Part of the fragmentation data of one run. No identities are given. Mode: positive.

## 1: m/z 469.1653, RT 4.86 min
+++ [> 40 %] | 469.163
+ [≤ 10 %] | 99.988

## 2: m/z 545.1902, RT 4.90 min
+++ [> 40 %] | 545.189
++ [10–40 %] | 509.209
+ [≤ 10 %] | 511.210

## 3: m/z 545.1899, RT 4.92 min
+++ [> 40 %] | 545.188
++ [10–40 %] | 509.214
+ [≤ 10 %] | 473.237; 509.156; 510.217

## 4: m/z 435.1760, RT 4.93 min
+++ [> 40 %] | 435.174
+ [≤ 10 %] | 399.204; 290.209; 179.069; 418.260

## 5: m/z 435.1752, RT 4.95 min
+++ [> 40 %] | 435.174
+ [≤ 10 %] | 399.194; 290.212; 400.205

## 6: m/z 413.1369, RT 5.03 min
+++ [> 40 %] | 142.937
++ [10–40 %] | 253.195; 144.934
+ [≤ 10 %] | 199.148; 197.130; 143.937; 254.197; 213.165; 157.102; 160.946

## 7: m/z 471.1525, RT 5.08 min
+++ [> 40 %] | 471.153
++ [10–40 %] | 435.173
+ [≤ 10 %] | 133.099; 130.986; 436.271

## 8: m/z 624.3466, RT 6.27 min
+++ [> 40 %] | 622.029
++ [10–40 %] | 540.007
+ [≤ 10 %] | 477.989

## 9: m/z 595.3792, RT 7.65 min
+++ [> 40 %] | 595.380

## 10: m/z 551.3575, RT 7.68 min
+++ [> 40 %] | 551.355
+ [≤ 10 %] | 345.237; 353.273

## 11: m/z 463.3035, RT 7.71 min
+++ [> 40 %] | 463.302
++ [10–40 %] | 165.088; 345.234
+ [≤ 10 %] | 343.216; 341.130; 156.077

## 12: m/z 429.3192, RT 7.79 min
+++ [> 40 %] | 429.319
++ [10–40 %] | 311.297
+ [≤ 10 %] | 261.130; 373.229

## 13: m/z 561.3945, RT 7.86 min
+++ [> 40 %] | 561.398
+ [≤ 10 %] | 559.395; 282.277; 310.312; 317.212; 315.200

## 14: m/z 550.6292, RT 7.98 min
+++ [> 40 %] | 550.628
+ [≤ 10 %] | 153.058

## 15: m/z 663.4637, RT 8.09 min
+++ [> 40 %] | 663.466
+ [≤ 10 %] | 343.222; 132.989

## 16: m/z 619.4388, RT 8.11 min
+++ [> 40 %] | 619.441; 540.007
++ [10–40 %] | 477.989; 558.018; 393.967; 455.988; 475.995; 415.975; 413.975
+ [≤ 10 %] | 331.955; 457.981; 541.013; 289.944; 395.966; 291.937; 269.935; 353.954; 125.991

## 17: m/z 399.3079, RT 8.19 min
+++ [> 40 %] | 399.307
++ [10–40 %] | 311.295
+ [≤ 10 %] | 343.222; 283.263

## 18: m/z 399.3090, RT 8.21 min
+++ [> 40 %] | 399.309
++ [10–40 %] | 311.293
+ [≤ 10 %] | 312.295; 343.221; 209.078; 379.317

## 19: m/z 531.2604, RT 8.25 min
+++ [> 40 %] | 531.262
+ [≤ 10 %] | 361.233; 431.240; 195.100; 375.179; 140.069; 343.232; 529.354; 362.228; 285.168; 80.946

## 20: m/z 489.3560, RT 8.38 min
+++ [> 40 %] | 375.170; 489.355; 319.108; 263.048
++ [10–40 %] | 376.176; 320.112; 431.237; 487.344
+ [≤ 10 %] | 451.312; 487.309; 452.302; 153.126; 281.246

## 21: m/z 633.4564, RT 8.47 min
+++ [> 40 %] | 633.457
+ [≤ 10 %] | 631.456; 631.261; 373.235

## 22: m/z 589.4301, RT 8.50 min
+++ [> 40 %] | 589.428
++ [10–40 %] | 587.550
+ [≤ 10 %] | 519.266; 587.390; 520.262

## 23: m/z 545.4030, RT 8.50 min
+++ [> 40 %] | 545.403
+ [≤ 10 %] | 283.266

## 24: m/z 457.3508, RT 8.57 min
+++ [> 40 %] | 457.350
++ [10–40 %] | 343.221
+ [≤ 10 %] | 345.234; 261.125; 263.271; 344.231

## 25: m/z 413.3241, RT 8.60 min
+++ [> 40 %] | 413.324
++ [10–40 %] | 345.242
+ [≤ 10 %] | 343.222; 80.944

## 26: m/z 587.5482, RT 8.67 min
+++ [> 40 %] | 587.549
+ [≤ 10 %] | 311.299

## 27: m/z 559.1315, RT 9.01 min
+++ [> 40 %] | 559.129
+ [≤ 10 %] | 357.070; 301.208; 181.084; 225.058

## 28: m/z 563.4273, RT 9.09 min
+++ [> 40 %] | 339.249; 310.309; 282.279
++ [10–40 %] | 563.428; 281.294; 299.305; 340.254; 247.168
+ [≤ 10 %] | 327.337; 311.315; 283.285; 561.133; 561.396; 309.327; 242.846

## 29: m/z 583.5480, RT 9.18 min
+++ [> 40 %] | 361.232; 583.544
++ [10–40 %] | 184.887; 362.242; 283.268; 315.232; 181.083; 107.966

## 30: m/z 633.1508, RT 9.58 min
+++ [> 40 %] | 633.150
+ [≤ 10 %] | 357.065; 355.067; 285.008; 631.448; 287.005; 343.010; 299.069; 329.239; 123.039; 226.044; 356.069; 286.008; 223.063; 268.995; 179.067; 165.056; 224.065

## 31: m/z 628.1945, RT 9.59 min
+++ [> 40 %] | 355.070; 223.061; 299.064; 356.075
++ [10–40 %] | 285.009; 281.052; 357.066; 225.044; 371.100; 73.046; 359.027; 297.083; 301.054; 303.020; 167.055; 372.106; 300.062
+ [≤ 10 %] | 267.002

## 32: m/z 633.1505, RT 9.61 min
+++ [> 40 %] | 633.150
+ [≤ 10 %] | 357.069; 184.888; 242.851; 358.065; 311.293; 287.014; 277.171; 123.040; 225.068

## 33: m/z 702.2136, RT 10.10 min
+++ [> 40 %] | 355.071; 371.100; 223.063; 359.028
++ [10–40 %] | 299.064; 356.071; 429.092; 285.008; 281.049; 357.065; 149.044; 341.014; 225.042; 266.996; 360.030; 372.102; 287.005; 167.053

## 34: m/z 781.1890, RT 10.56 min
+++ [> 40 %] | 781.188
+ [≤ 10 %] | 355.072; 357.067; 356.073; 301.059; 431.088; 299.064; 285.009; 361.028; 266.996; 359.028; 149.044; 300.063; 223.063; 225.062; 447.120; 373.100; 358.070

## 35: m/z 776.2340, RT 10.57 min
+++ [> 40 %] | 355.069; 371.102; 356.072; 299.062
++ [10–40 %] | 429.090; 359.028; 223.062; 285.011; 357.071; 281.051; 360.028; 372.106; 225.045; 373.095; 282.050; 445.122; 297.085; 300.063

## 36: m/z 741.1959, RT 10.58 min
+++ [> 40 %] | 299.062
++ [10–40 %] | 359.028; 281.051; 167.055; 300.063; 355.068; 149.044; 415.035; 239.097; 301.061; 341.018; 361.026; 344.977; 147.063; 221.083; 282.049; 225.042; 356.077

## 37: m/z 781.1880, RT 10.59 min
+++ [> 40 %] | 781.189
+ [≤ 10 %] | 355.070; 356.077; 285.007; 357.062; 223.059; 361.030; 284.813; 281.053; 342.774; 184.890; 371.100; 372.102; 373.104; 358.064; 266.996; 360.037; 359.024

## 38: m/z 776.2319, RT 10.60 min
+++ [> 40 %] | 355.072; 223.062; 299.063; 359.028
++ [10–40 %] | 356.071; 371.098; 429.090; 357.071; 285.009; 225.044; 341.018; 372.103; 281.053; 445.120; 300.063
+ [≤ 10 %] | 360.028; 373.096; 284.819

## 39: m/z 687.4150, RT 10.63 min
+++ [> 40 %] | 687.419
++ [10–40 %] | 685.432
+ [≤ 10 %] | 685.573; 684.636; 237.105; 80.948; 209.084

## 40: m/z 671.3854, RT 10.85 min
+++ [> 40 %] | 671.383
+ [≤ 10 %] | 123.041; 669.465; 239.091; 80.948; 255.119; 311.289

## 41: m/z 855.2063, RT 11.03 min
+++ [> 40 %] | 855.206
++ [10–40 %] | 355.070; 357.069; 356.070
+ [≤ 10 %] | 371.100; 372.102; 373.097; 359.025; 429.085; 299.066; 361.024; 286.011; 360.029; 430.081; 431.092; 285.013; 266.997; 301.056

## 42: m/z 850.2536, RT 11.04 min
+++ [> 40 %] | 355.069
++ [10–40 %] | 371.101; 299.063; 356.071; 223.063; 359.030; 357.069; 429.088; 281.052; 285.009; 341.017; 372.101; 297.083; 360.030; 430.093
+ [≤ 10 %] | 415.041; 373.098; 445.121

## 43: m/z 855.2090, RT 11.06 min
+++ [> 40 %] | 855.207
++ [10–40 %] | 355.071; 356.072; 357.067
+ [≤ 10 %] | 372.104; 285.009; 358.068; 373.097; 299.066; 429.082; 266.998; 360.027; 223.062; 300.060; 359.026; 297.094; 431.086; 371.100

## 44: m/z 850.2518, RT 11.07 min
+++ [> 40 %] | 355.071
++ [10–40 %] | 356.069; 359.027; 371.099; 299.063; 430.093; 429.091; 285.007; 360.028; 223.060; 300.058; 225.041; 281.049; 361.025; 341.019
+ [≤ 10 %] | 357.075; 431.090; 372.107

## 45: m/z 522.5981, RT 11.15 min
+++ [> 40 %] | 522.599
++ [10–40 %] | 190.900
+ [≤ 10 %] | 209.079; 123.040; 237.107; 293.170; 519.336; 351.174; 520.272; 270.314; 357.150; 179.107; 191.900; 295.150; 207.100; 279.156; 193.086

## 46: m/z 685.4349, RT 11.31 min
+++ [> 40 %] | 685.436
+ [≤ 10 %] | 683.357; 197.079; 123.040; 225.076; 683.627; 295.154; 351.170; 193.084; 179.067; 683.440; 311.149; 190.900; 237.106; 184.889; 309.130; 309.170; 165.056

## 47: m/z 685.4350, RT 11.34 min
+++ [> 40 %] | 685.437
+ [≤ 10 %] | 251.123; 163.073; 123.042; 683.429; 283.114; 235.130; 683.358; 309.165; 223.092; 381.191; 683.567; 683.629; 139.071; 250.115; 193.081

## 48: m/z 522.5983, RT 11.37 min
+++ [> 40 %] | 522.598
+ [≤ 10 %] | 209.079; 123.041; 519.359; 235.091; 193.081; 177.091; 353.153; 237.111; 205.083; 520.268; 195.098; 407.235; 349.195; 519.261; 181.086; 219.101; 298.347

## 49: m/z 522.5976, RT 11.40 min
+++ [> 40 %] | 522.597
++ [10–40 %] | 123.041
+ [≤ 10 %] | 221.116; 190.899; 519.274; 249.112; 297.129; 80.948; 207.101; 253.102; 520.359; 235.130; 195.101; 163.070; 180.079; 520.274; 395.190; 293.134

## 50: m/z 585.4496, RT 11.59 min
+++ [> 40 %] | 585.450
+ [≤ 10 %] | 267.117; 137.057; 123.039; 209.083; 529.392; 195.096; 181.083; 64.977; 582.901; 80.949; 359.149; 235.131; 177.089; 341.157; 582.363; 175.031; 445.157

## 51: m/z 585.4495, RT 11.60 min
+++ [> 40 %] | 585.447
++ [10–40 %] | 123.041
+ [≤ 10 %] | 209.078; 529.392; 251.124; 181.082; 121.062; 80.947; 195.097; 255.123; 132.987; 582.372; 190.901; 179.108; 239.091; 175.031; 295.145; 237.108

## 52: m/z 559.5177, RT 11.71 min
+++ [> 40 %] | 559.518
++ [10–40 %] | 557.500; 107.966
+ [≤ 10 %] | 123.040; 197.077; 181.086; 557.443; 137.057; 311.147; 147.005; 165.051; 309.123; 158.963; 209.112; 209.081; 179.105; 361.153; 179.071

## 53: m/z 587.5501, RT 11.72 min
+++ [> 40 %] | 587.549
++ [10–40 %] | 585.444
+ [≤ 10 %] | 585.515; 137.057; 197.078; 181.083; 267.125; 323.146; 253.102; 305.135; 80.947; 206.893; 123.040; 529.384; 251.092; 195.106; 255.119; 218.919

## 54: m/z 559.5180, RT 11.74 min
+++ [> 40 %] | 559.517
++ [10–40 %] | 123.043; 197.078
+ [≤ 10 %] | 557.497; 557.290; 557.389; 181.082; 251.124; 557.238; 80.949; 265.103; 313.164; 255.117; 557.434; 82.945; 235.133; 283.115; 216.920

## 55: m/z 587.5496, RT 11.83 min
+++ [> 40 %] | 587.548
++ [10–40 %] | 181.083; 585.452
+ [≤ 10 %] | 255.121; 123.042; 216.921; 80.947; 121.062; 195.098; 191.109; 217.098; 223.092; 279.120; 221.112; 585.394; 191.024; 585.297; 107.966

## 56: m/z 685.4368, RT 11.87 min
+++ [> 40 %] | 685.436
+ [≤ 10 %] | 683.601

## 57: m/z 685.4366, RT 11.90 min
+++ [> 40 %] | 685.437

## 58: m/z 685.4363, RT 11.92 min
+++ [> 40 %] | 685.436

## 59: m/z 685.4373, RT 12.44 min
+++ [> 40 %] | 685.437
+ [≤ 10 %] | 325.161; 162.997; 251.124; 158.966; 253.105; 181.080; 216.923; 226.955; 129.988; 209.079; 295.151; 165.051; 291.086; 147.003; 137.056; 421.219

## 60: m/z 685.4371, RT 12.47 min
+++ [> 40 %] | 685.435
+ [≤ 10 %] | 226.950; 683.429; 123.042; 132.986; 193.079; 216.919; 251.132; 683.638; 353.155; 158.965; 322.132; 237.111; 683.374; 183.064; 683.325; 197.079; 343.216

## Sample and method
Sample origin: Homo sapiens
Acquired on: maXis
Preparation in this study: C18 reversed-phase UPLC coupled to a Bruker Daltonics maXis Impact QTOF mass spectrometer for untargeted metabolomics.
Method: C18 RP-UPLC, Bruker maXis Impact
Title: ONR Fecal match - ONR Plasma match
